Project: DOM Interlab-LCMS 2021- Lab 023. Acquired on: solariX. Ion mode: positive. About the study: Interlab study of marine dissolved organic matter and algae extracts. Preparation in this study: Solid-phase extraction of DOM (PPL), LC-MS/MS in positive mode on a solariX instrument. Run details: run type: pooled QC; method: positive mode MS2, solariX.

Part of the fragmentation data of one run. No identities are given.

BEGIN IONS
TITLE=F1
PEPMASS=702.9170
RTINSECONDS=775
223.065 118
297.084 160
298.084 34
315.095 163
316.095 31
355.072 151
356.071 35
371.103 919
372.102 213
372.108 76
373.100 131
429.091 576
430.090 148
430.098 38
431.088 111
445.123 999
446.121 249
446.129 67
447.119 185
447.129 32
448.118 32
463.134 48
519.142 51
667.180 119
668.181 73
669.178 50
670.178 21
END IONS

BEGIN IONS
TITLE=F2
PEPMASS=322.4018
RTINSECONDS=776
149.041 473
167.056 380
169.160 243
176.970 228
191.002 263
198.186 389
207.034 333
215.047 254
223.061 206
223.065 402
225.062 495
241.076 381
248.990 254
267.001 892
281.053 792
298.084 392
299.063 219
315.095 999
END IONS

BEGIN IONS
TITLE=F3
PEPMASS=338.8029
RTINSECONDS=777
149.041 974
176.969 466
267.001 659
298.084 740
299.064 601
303.306 999
321.317 630
324.989 528
END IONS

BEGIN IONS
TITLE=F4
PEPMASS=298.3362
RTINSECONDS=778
176.970 999
END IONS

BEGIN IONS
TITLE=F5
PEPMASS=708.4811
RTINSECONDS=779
223.065 308
224.065 136
225.062 325
236.059 299
297.084 148
298.084 107
299.081 306
317.092 148
354.088 133
357.068 199
358.068 137
371.103 340
372.102 357
372.108 122
373.100 999
374.099 455
374.105 214
375.097 406
429.091 139
430.090 130
431.088 655
432.087 347
433.085 453
433.092 148
434.083 120
445.123 208
446.121 177
447.119 925
447.128 164
448.118 468
448.126 151
449.116 769
449.125 219
450.114 122
671.175 176
706.214 117
END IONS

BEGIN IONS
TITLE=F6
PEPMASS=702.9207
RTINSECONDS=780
223.065 46
297.084 56
315.095 59
355.072 109
356.071 26
371.103 743
372.103 171
372.109 60
373.100 109
429.092 618
430.090 156
431.088 116
445.123 999
446.122 271
447.120 193
447.129 30
448.118 32
463.134 40
519.142 50
667.181 114
668.182 73
669.179 47
END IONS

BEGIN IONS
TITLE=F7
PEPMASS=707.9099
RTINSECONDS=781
223.062 33
223.065 37
224.065 23
225.062 31
236.059 23
297.084 26
298.084 20
299.081 30
315.095 23
317.092 23
341.020 43
355.072 129
357.069 24
371.103 721
372.107 116
373.100 118
374.099 62
375.097 30
429.091 34
430.090 140
431.088 96
432.087 74
433.085 32
445.087 33
445.115 209
445.123 322
445.157 33
446.122 999
447.120 472
448.118 84
448.126 28
449.116 59
703.217 36
704.216 23
END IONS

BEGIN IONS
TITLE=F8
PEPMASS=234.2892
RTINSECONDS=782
176.969 213
207.034 217
215.046 888
223.061 999
223.065 543
END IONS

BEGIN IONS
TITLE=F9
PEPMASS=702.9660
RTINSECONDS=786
223.065 34
297.084 35
315.095 43
355.072 83
356.071 20
371.104 667
372.103 149
372.109 51
373.100 102
429.092 651
430.091 169
431.088 127
432.087 22
445.124 999
446.123 312
447.120 203
447.129 31
448.118 33
463.134 42
519.142 48
667.181 120
668.182 77
669.179 51
670.178 20
END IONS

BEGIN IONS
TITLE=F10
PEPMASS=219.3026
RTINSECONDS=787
148.708 623
152.062 152
214.546 999
215.544 219
END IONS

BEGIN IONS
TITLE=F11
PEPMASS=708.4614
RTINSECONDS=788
223.065 39
225.062 32
236.059 31
299.081 28
315.095 33
341.020 29
355.072 62
371.103 37
372.101 32
372.107 72
373.100 127
374.099 49
375.097 49
429.091 999
430.090 174
430.098 70
431.088 185
432.087 38
433.085 52
445.122 22
446.121 20
447.119 109
448.117 52
448.126 22
449.116 76
449.124 27
END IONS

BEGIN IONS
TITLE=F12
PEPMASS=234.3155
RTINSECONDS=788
176.969 529
214.546 637
215.544 999
END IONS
